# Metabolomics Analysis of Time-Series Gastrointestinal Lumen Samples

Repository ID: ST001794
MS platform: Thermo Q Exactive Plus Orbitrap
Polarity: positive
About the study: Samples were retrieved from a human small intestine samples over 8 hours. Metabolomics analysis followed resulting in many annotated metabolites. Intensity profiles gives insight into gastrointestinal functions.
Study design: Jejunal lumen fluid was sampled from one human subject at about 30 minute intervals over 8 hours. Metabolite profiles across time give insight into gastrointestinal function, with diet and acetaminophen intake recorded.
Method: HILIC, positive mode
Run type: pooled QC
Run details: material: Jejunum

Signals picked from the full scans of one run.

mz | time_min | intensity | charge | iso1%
214.150 | 1.96 | 4.6e5 | - | -
214.036 | 1.96 | 4.5e5 | - | -
144.983 | 1.97 | 2.4e6 | 1 | 5
126.092 | 1.97 | 3.4e5 | - | -
388.255 | 1.97 | 2.5e5 | - | -
103.956 | 1.97 | 2.5e5 | - | -
222.077 | 1.97 | 2.3e5 | - | -
214.109 | 1.98 | 2.3e5 | - | -
74.097 | 1.99 | 2.1e6 | - | -
118.065 | 2.00 | 2.5e6 | - | -
77.039 | 2.02 | 1.6e6 | 1 | 8
242.285 | 2.02 | 1.0e6 | 1 | 17
583.256 | 2.02 | 9.4e5 | 1 | 39
60.045 | 2.02 | 8.7e5 | - | -
258.280 | 2.02 | 8.0e5 | 1 | 15
432.281 | 2.02 | 2.4e5 | - | -
182.082 | 2.02 | 2.3e5 | - | -
214.102 | 2.05 | 9.0e5 | - | -
214.032 | 2.06 | 5.9e5 | - | -
272.234 | 2.06 | 5.0e5 | - | -
228.233 | 2.07 | 1.4e6 | 1 | 18
101.079 | 2.07 | 5.2e5 | - | -
214.151 | 2.07 | 3.7e5 | - | -
123.100 | 2.07 | 7.3e5 | - | -
214.036 | 2.07 | 3.3e5 | - | -
60.045 | 2.08 | 9.1e5 | - | -
88.112 | 2.09 | 8.9e5 | - | -
101.079 | 2.09 | 6.3e5 | - | -
124.087 | 2.09 | 4.3e5 | - | -
214.030 | 2.09 | 3.5e5 | - | -
305.150 | 2.09 | 2.4e5 | 1 | 29
230.248 | 2.12 | 1.8e6 | 1 | 16
509.241 | 2.12 | 2.4e5 | - | -
74.097 | 2.13 | 2.0e6 | - | -
534.365 | 2.14 | 4.3e5 | 1 | 36
562.397 | 2.14 | 2.2e5 | 1 | 48
214.150 | 2.14 | 4.4e5 | - | -
214.144 | 2.15 | 3.3e5 | - | -
80.050 | 2.15 | 2.4e5 | - | -
92.037 | 2.16 | 3.8e5 | - | -
214.036 | 2.16 | 3.1e5 | - | -
214.029 | 2.16 | 2.4e5 | - | -
123.100 | 2.17 | 8.0e5 | - | -
60.045 | 2.18 | 8.1e5 | - | -
77.039 | 2.20 | 1.4e6 | 1 | 8
490.981 | 2.20 | 1.4e6 | 1 | 16
488.984 | 2.20 | 8.4e5 | 1 | 19
214.150 | 2.20 | 4.2e5 | - | -
494.975 | 2.20 | 3.2e5 | - | -
88.112 | 2.22 | 8.5e5 | - | -
214.146 | 2.22 | 6.2e5 | - | -
256.301 | 2.22 | 1.3e6 | 1 | 19
214.031 | 2.22 | 4.9e5 | - | -
522.075 | 2.22 | 2.2e5 | - | -
60.045 | 2.23 | 7.3e5 | - | -
74.097 | 2.23 | 2.1e6 | - | -
214.071 | 2.23 | 2.8e5 | - | -
144.983 | 2.24 | 1.7e6 | - | -
60.045 | 2.26 | 7.7e5 | - | -
74.097 | 2.27 | 2.0e6 | - | -
383.401 | 2.27 | 4.3e5 | 1 | 31
454.354 | 2.27 | 5.2e5 | 1 | 30
426.322 | 2.28 | 7.8e5 | 1 | 32
214.034 | 2.28 | 6.3e5 | - | -
214.031 | 2.30 | 4.8e5 | - | -
123.100 | 2.31 | 1.1e6 | - | -
214.102 | 2.31 | 9.9e5 | - | -
88.112 | 2.31 | 8.7e5 | - | -
86.060 | 2.31 | 6.1e5 | - | -
228.269 | 2.31 | 2.8e5 | - | -
74.097 | 2.32 | 1.9e6 | - | -
369.385 | 2.32 | 9.9e5 | 1 | 29
346.198 | 2.32 | 2.9e5 | - | -
86.060 | 2.33 | 9.5e5 | 1 | 4
60.045 | 2.33 | 7.7e5 | - | -
235.181 | 2.33 | 3.6e5 | - | -
153.066 | 2.34 | 1.8e6 | - | -
88.112 | 2.34 | 8.7e5 | - | -
146.082 | 2.34 | 5.3e5 | - | -
480.389 | 2.34 | 2.5e5 | - | -
74.097 | 2.35 | 2.1e6 | - | -
214.150 | 2.35 | 4.9e5 | - | -
435.331 | 2.36 | 3.5e5 | - | -
77.039 | 2.37 | 1.6e6 | - | -
214.146 | 2.37 | 5.8e5 | - | -
584.260 | 2.37 | 3.4e5 | - | -
164.144 | 2.37 | 3.3e5 | - | -
371.044 | 2.39 | 2.3e5 | - | -
396.112 | 2.40 | 3.1e5 | - | -
583.256 | 2.41 | 9.8e5 | - | -
88.112 | 2.42 | 8.8e5 | - | -
180.102 | 2.42 | 3.4e5 | 1 | 11
200.238 | 2.42 | 2.6e5 | - | -
74.097 | 2.44 | 2.0e6 | - | -
101.079 | 2.44 | 5.8e5 | - | -
214.030 | 2.45 | 5.1e5 | - | -
214.148 | 2.45 | 5.6e5 | - | -
226.108 | 2.46 | 3.0e5 | - | -
61.040 | 2.46 | 5.2e5 | - | -
432.389 | 2.49 | 2.4e5 | - | -
77.039 | 2.49 | 1.5e6 | 1 | 8
168.066 | 2.51 | 5.5e5 | - | -
430.390 | 2.52 | 3.4e5 | - | -
123.100 | 2.54 | 8.5e5 | - | -
214.036 | 2.54 | 3.1e5 | - | -
88.112 | 2.55 | 8.3e5 | - | -
150.128 | 2.55 | 6.0e5 | 1 | 12
434.327 | 2.56 | 1.3e6 | 1 | 28
146.981 | 2.56 | 7.8e5 | - | -
214.148 | 2.56 | 5.9e5 | - | -
426.322 | 2.56 | 3.3e5 | 1 | 21
214.029 | 2.56 | 3.2e5 | - | -
102.128 | 2.56 | 1.4e6 | - | -
416.317 | 2.56 | 1.2e6 | 1 | 30
479.386 | 2.56 | 7.7e5 | 1 | 31
77.039 | 2.57 | 1.4e6 | - | -
184.134 | 2.57 | 7.0e5 | 1 | 12
60.045 | 2.57 | 7.7e5 | - | -
381.145 | 2.57 | 4.9e5 | 1 | 27
74.097 | 2.58 | 2.0e6 | - | -
214.144 | 2.58 | 4.3e5 | - | -
88.112 | 2.59 | 8.5e5 | - | -
60.045 | 2.59 | 7.0e5 | 1 | 5
402.359 | 2.59 | 4.3e5 | 1 | 18
77.039 | 2.60 | 1.5e6 | 1 | 8
214.151 | 2.60 | 3.5e5 | - | -
123.100 | 2.60 | 6.5e5 | - | -
101.079 | 2.62 | 6.1e5 | - | -
214.029 | 2.62 | 3.9e5 | - | -
60.045 | 2.62 | 8.1e5 | - | -
135.102 | 2.62 | 5.9e5 | - | -
74.097 | 2.63 | 1.7e6 | - | -
102.128 | 2.63 | 1.1e6 | - | -
144.983 | 2.64 | 1.7e6 | - | -
130.159 | 2.64 | 1.1e6 | - | -
298.098 | 2.64 | 6.0e5 | 1 | 12
77.039 | 2.64 | 1.6e6 | 1 | 6
88.112 | 2.65 | 9.1e5 | - | -
101.079 | 2.65 | 5.8e5 | - | -
214.036 | 2.65 | 3.6e5 | - | -
61.040 | 2.66 | 5.1e5 | - | -
184.112 | 2.66 | 3.4e5 | 1 | 18
330.337 | 2.68 | 2.4e5 | - | -
142.159 | 2.69 | 2.7e5 | - | -
80.050 | 2.69 | 2.7e5 | - | -
158.082 | 2.69 | 3.7e5 | - | -
88.112 | 2.70 | 8.8e5 | - | -
60.045 | 2.70 | 8.3e5 | - | -
123.100 | 2.70 | 7.0e5 | - | -
101.080 | 2.70 | 6.1e5 | - | -
248.129 | 2.72 | 2.5e5 | - | -
96.045 | 2.74 | 2.5e6 | - | -
101.079 | 2.74 | 5.7e5 | - | -
178.123 | 2.74 | 5.4e5 | 1 | 16
74.097 | 2.75 | 1.9e6 | - | -
214.151 | 2.76 | 4.2e5 | 1 | 8
60.045 | 2.77 | 8.3e5 | - | -
385.380 | 2.78 | 2.6e5 | 1 | 34
101.079 | 2.78 | 6.4e5 | - | -
123.100 | 2.78 | 6.7e5 | - | -
214.145 | 2.80 | 6.3e5 | - | -
199.108 | 2.81 | 4.7e5 | 1 | 13
127.051 | 2.81 | 3.8e5 | - | -
242.151 | 2.81 | 2.8e5 | - | -
146.981 | 2.82 | 7.5e5 | - | -
92.037 | 2.82 | 3.2e5 | - | -
176.107 | 2.83 | 1.1e6 | 1 | 12
136.112 | 2.83 | 7.5e5 | 1 | 11
214.150 | 2.83 | 4.0e5 | - | -
340.260 | 2.83 | 2.8e5 | 1 | 28
77.039 | 2.84 | 1.8e6 | - | -
214.102 | 2.84 | 1.0e6 | - | -
214.033 | 2.84 | 6.5e5 | - | -
101.079 | 2.85 | 5.2e5 | 1 | 5
396.193 | 2.85 | 2.7e5 | 1 | 29
74.097 | 2.86 | 1.9e6 | - | -
60.045 | 2.87 | 8.7e5 | - | -
160.134 | 2.87 | 2.5e5 | - | -
352.138 | 2.88 | 4.7e5 | 1 | 8
238.147 | 2.88 | 3.7e5 | - | -
338.179 | 2.88 | 2.9e5 | - | -
190.123 | 2.89 | 3.3e5 | - | -
215.070 | 2.89 | 5.6e5 | 1 | 12
193.088 | 2.89 | 3.2e5 | - | -
210.115 | 2.90 | 6.6e5 | - | -
136.112 | 2.91 | 7.0e5 | - | -
258.280 | 2.91 | 2.2e5 | - | -
218.118 | 2.91 | 2.9e5 | 1 | 16
247.108 | 2.92 | 4.5e5 | 1 | 26
275.126 | 2.92 | 3.0e5 | - | -
86.060 | 2.93 | 3.6e5 | - | -
62.043 | 2.94 | 1.9e6 | - | -
150.059 | 2.94 | 3.3e5 | - | -
481.299 | 2.94 | 2.6e5 | - | -
274.123 | 2.95 | 2.4e6 | - | -
534.347 | 2.95 | 1.7e6 | 1 | 31
62.037 | 2.95 | 1.3e6 | - | -
88.112 | 2.95 | 9.0e5 | - | -
339.346 | 2.95 | 6.0e5 | 1 | 6
447.348 | 2.95 | 2.4e5 | 1 | 23
74.097 | 2.95 | 2.0e6 | - | -
274.275 | 2.95 | 5.7e5 | - | -
398.375 | 2.95 | 3.1e5 | 1 | 35
244.134 | 2.96 | 1.1e6 | 1 | 14
182.191 | 2.96 | 7.8e5 | 1 | 15
101.079 | 2.98 | 6.1e5 | - | -
60.045 | 3.00 | 7.5e5 | - | -
77.039 | 3.01 | 1.5e6 | 1 | 7
102.128 | 3.01 | 1.3e6 | - | -
214.036 | 3.01 | 3.7e5 | - | -
60.045 | 3.02 | 8.4e5 | - | -
88.112 | 3.04 | 8.0e5 | - | -
92.037 | 3.04 | 2.8e5 | - | -
101.079 | 3.06 | 5.3e5 | - | -
74.097 | 3.06 | 2.1e6 | - | -
351.135 | 3.06 | 1.9e6 | - | -
272.259 | 3.07 | 3.3e5 | - | -
144.983 | 3.07 | 1.5e6 | - | -
207.179 | 3.07 | 3.2e5 | - | -
214.151 | 3.07 | 3.1e5 | - | -
396.193 | 3.07 | 2.8e5 | 1 | 29
230.248 | 3.08 | 5.6e5 | 1 | 21
217.068 | 3.08 | 2.4e5 | - | -
88.112 | 3.10 | 8.4e5 | - | -
61.040 | 3.11 | 2.2e6 | - | -
77.039 | 3.11 | 1.7e6 | 1 | 9
279.171 | 3.11 | 7.9e5 | 1 | 17
214.109 | 3.11 | 2.7e5 | - | -
102.128 | 3.12 | 1.4e6 | - | -
135.102 | 3.12 | 7.6e5 | - | -
280.155 | 3.13 | 8.2e5 | 1 | 17
214.102 | 3.14 | 8.5e5 | - | -
214.147 | 3.14 | 6.2e5 | - | -
431.385 | 3.15 | 6.5e5 | - | -
135.102 | 3.15 | 5.4e5 | - | -
74.097 | 3.15 | 1.8e6 | - | -
202.144 | 3.16 | 2.6e5 | - | -
77.039 | 3.17 | 1.4e6 | - | -
164.107 | 3.17 | 2.0e6 | 1 | 13
185.093 | 3.17 | 2.8e5 | - | -
134.097 | 3.18 | 2.6e5 | - | -
74.097 | 3.20 | 1.8e6 | - | -
77.039 | 3.21 | 1.5e6 | - | -
88.112 | 3.21 | 8.8e5 | - | -
230.103 | 3.21 | 3.1e5 | - | -
214.081 | 3.21 | 1.5e6 | - | -
61.040 | 3.23 | 1.2e6 | - | -
132.102 | 3.23 | 4.2e5 | - | -
102.128 | 3.23 | 1.2e6 | - | -
214.145 | 3.24 | 4.6e5 | - | -
116.144 | 3.24 | 2.3e5 | - | -
74.097 | 3.25 | 1.7e6 | - | -
146.118 | 3.26 | 1.4e6 | - | -
91.069 | 3.27 | 6.5e5 | - | -
214.035 | 3.27 | 4.9e5 | - | -
74.097 | 3.28 | 1.9e6 | - | -
102.128 | 3.28 | 1.4e6 | - | -
426.359 | 3.28 | 1.1e6 | 1 | 24
605.335 | 3.28 | 3.1e5 | 1 | 32
214.145 | 3.28 | 4.8e5 | - | -
101.079 | 3.31 | 6.3e5 | - | -
87.044 | 3.31 | 3.3e5 | - | -
204.103 | 3.32 | 3.6e5 | - | -
149.137 | 3.32 | 3.7e5 | - | -
91.069 | 3.33 | 2.1e6 | 1 | 5
334.151 | 3.33 | 2.3e5 | - | -
77.039 | 3.34 | 1.3e6 | - | -
88.112 | 3.34 | 9.2e5 | - | -
214.149 | 3.34 | 5.1e5 | - | -
191.071 | 3.34 | 3.3e5 | - | -
266.103 | 3.37 | 6.1e5 | - | -
163.133 | 3.38 | 1.1e6 | - | -
214.032 | 3.39 | 6.2e5 | 1 | 11
424.343 | 3.39 | 3.9e5 | 1 | 31
140.082 | 3.39 | 3.8e5 | - | -
123.100 | 3.39 | 1.8e6 | 1 | 4
60.045 | 3.39 | 8.3e5 | - | -
431.385 | 3.39 | 6.0e5 | 1 | 32
214.145 | 3.40 | 4.5e5 | - | -
214.150 | 3.41 | 3.8e5 | - | -
74.097 | 3.41 | 1.8e6 | - | -
102.128 | 3.41 | 1.4e6 | - | -
570.311 | 3.41 | 5.4e5 | - | -
230.103 | 3.41 | 3.9e5 | - | -
88.112 | 3.42 | 8.4e5 | - | -
404.366 | 3.43 | 7.6e5 | 1 | 17
102.128 | 3.44 | 1.3e6 | - | -
61.040 | 3.44 | 7.3e5 | - | -
400.343 | 3.44 | 3.6e5 | - | -
60.045 | 3.46 | 7.2e5 | - | -
101.079 | 3.46 | 5.9e5 | - | -
214.148 | 3.46 | 6.0e5 | - | -
398.327 | 3.48 | 3.1e5 | 1 | 28
102.128 | 3.49 | 1.3e6 | - | -
431.393 | 3.50 | 1.2e6 | 1 | 32
214.034 | 3.50 | 6.3e5 | - | -
176.107 | 3.50 | 2.9e5 | - | -
74.097 | 3.50 | 1.9e6 | - | -
214.144 | 3.50 | 3.1e5 | - | -
319.130 | 3.51 | 4.6e5 | - | -
92.037 | 3.52 | 2.8e5 | - | -
74.097 | 3.52 | 1.7e6 | - | -
287.075 | 3.52 | 4.6e5 | - | -
214.030 | 3.53 | 4.9e5 | - | -
282.119 | 3.53 | 1.3e6 | 1 | 11
310.151 | 3.53 | 5.4e5 | 1 | 20
301.090 | 3.53 | 2.3e5 | - | -
74.097 | 3.54 | 1.7e6 | - | -
60.045 | 3.54 | 9.2e5 | - | -
296.135 | 3.54 | 4.8e5 | 1 | 7
324.166 | 3.54 | 2.5e5 | 1 | 11
426.359 | 3.55 | 4.6e5 | 1 | 39
164.108 | 3.55 | 3.1e5 | - | -
61.040 | 3.57 | 6.4e5 | - | -
88.112 | 3.58 | 8.4e5 | - | -
212.104 | 3.58 | 8.0e5 | 1 | 10
74.097 | 3.59 | 1.7e6 | - | -
195.077 | 3.59 | 2.9e5 | - | -
152.071 | 3.59 | 7.4e5 | - | -
226.119 | 3.59 | 7.0e5 | 1 | 13
534.347 | 3.60 | 5.0e5 | - | -
259.202 | 3.60 | 2.3e5 | - | -
342.265 | 3.61 | 3.7e5 | 1 | 19
74.097 | 3.63 | 1.7e6 | - | -
242.100 | 3.63 | 2.3e5 | - | -
77.039 | 3.64 | 1.5e6 | - | -
220.119 | 3.65 | 1.7e6 | - | -
245.096 | 3.65 | 2.6e5 | - | -
358.296 | 3.65 | 1.5e6 | 1 | 20
60.045 | 3.65 | 7.2e5 | - | -
382.296 | 3.65 | 4.0e5 | 1 | 26
102.128 | 3.67 | 1.6e6 | - | -
372.312 | 3.67 | 2.3e5 | 1 | 28
403.362 | 3.68 | 1.6e6 | 1 | 24
370.296 | 3.68 | 1.1e6 | 1 | 22
88.112 | 3.68 | 8.6e5 | 1 | 8
356.281 | 3.68 | 3.2e5 | 1 | 32
119.069 | 3.68 | 2.8e5 | - | -
120.081 | 3.68 | 2.7e5 | - | -
61.040 | 3.70 | 6.5e5 | - | -
178.134 | 3.70 | 5.0e5 | 1 | 15
123.100 | 3.71 | 8.5e5 | - | -
214.030 | 3.71 | 4.6e5 | - | -
214.149 | 3.72 | 6.0e5 | 1 | 12
465.333 | 3.73 | 4.9e5 | - | -
88.112 | 3.75 | 8.8e5 | - | -
77.039 | 3.75 | 1.5e6 | - | -
163.133 | 3.76 | 1.1e6 | - | -
101.079 | 3.77 | 6.3e5 | - | -
103.131 | 3.77 | 5.5e5 | - | -
139.051 | 3.81 | 1.2e6 | 1 | 8
61.040 | 3.81 | 6.3e5 | - | -
342.265 | 3.81 | 2.4e5 | 1 | 18
178.123 | 3.82 | 7.8e5 | - | -
368.281 | 3.83 | 5.2e5 | 1 | 23
214.146 | 3.86 | 5.5e5 | - | -
358.296 | 3.87 | 1.0e6 | 1 | 24
135.102 | 3.87 | 7.7e5 | - | -
118.066 | 3.87 | 2.3e6 | - | -
188.108 | 3.87 | 1.4e6 | 1 | 12
470.289 | 3.89 | 1.6e6 | 1 | 32
92.037 | 3.89 | 2.8e5 | - | -
895.607 | 3.89 | 2.8e5 | 1 | 63
382.296 | 3.89 | 2.6e5 | 1 | 30
479.349 | 3.89 | 2.6e5 | 1 | 33
375.331 | 3.90 | 1.6e6 | 1 | 27
214.144 | 3.90 | 2.7e5 | - | -
74.097 | 3.91 | 1.8e6 | - | -
88.112 | 3.92 | 8.3e5 | - | -
77.039 | 3.92 | 1.6e6 | - | -
495.371 | 3.94 | 4.5e5 | - | -
214.147 | 3.96 | 5.7e5 | - | -
207.139 | 3.97 | 3.8e5 | - | -
227.103 | 3.98 | 4.2e5 | 1 | 19
108.081 | 3.99 | 1.2e6 | 1 | 10
77.039 | 4.01 | 1.4e6 | 1 | 8
88.112 | 4.01 | 9.1e5 | - | -
108.081 | 4.01 | 1.6e6 | 1 | 8
344.281 | 4.03 | 3.2e5 | - | -
102.128 | 4.03 | 2.0e6 | - | -
101.079 | 4.03 | 5.9e5 | 1 | 5
214.035 | 4.03 | 5.2e5 | - | -
356.280 | 4.04 | 1.0e6 | 1 | 21
88.112 | 4.04 | 9.4e5 | - | -
431.385 | 4.04 | 8.2e5 | - | -
484.364 | 4.04 | 5.1e5 | 1 | 24
214.144 | 4.05 | 3.4e5 | - | -
77.039 | 4.06 | 1.6e6 | 1 | 7
283.130 | 4.07 | 3.5e5 | - | -
238.072 | 4.07 | 6.0e5 | - | -
222.077 | 4.08 | 2.6e5 | - | -
102.128 | 4.09 | 1.6e6 | - | -
163.133 | 4.12 | 1.0e6 | - | -
74.097 | 4.14 | 1.6e6 | - | -
124.040 | 4.14 | 4.3e5 | - | -
60.045 | 4.15 | 8.5e5 | - | -
77.039 | 4.15 | 1.7e6 | 1 | 6
174.092 | 4.15 | 3.2e5 | - | -
240.098 | 4.15 | 2.6e5 | - | -
60.045 | 4.17 | 8.3e5 | - | -
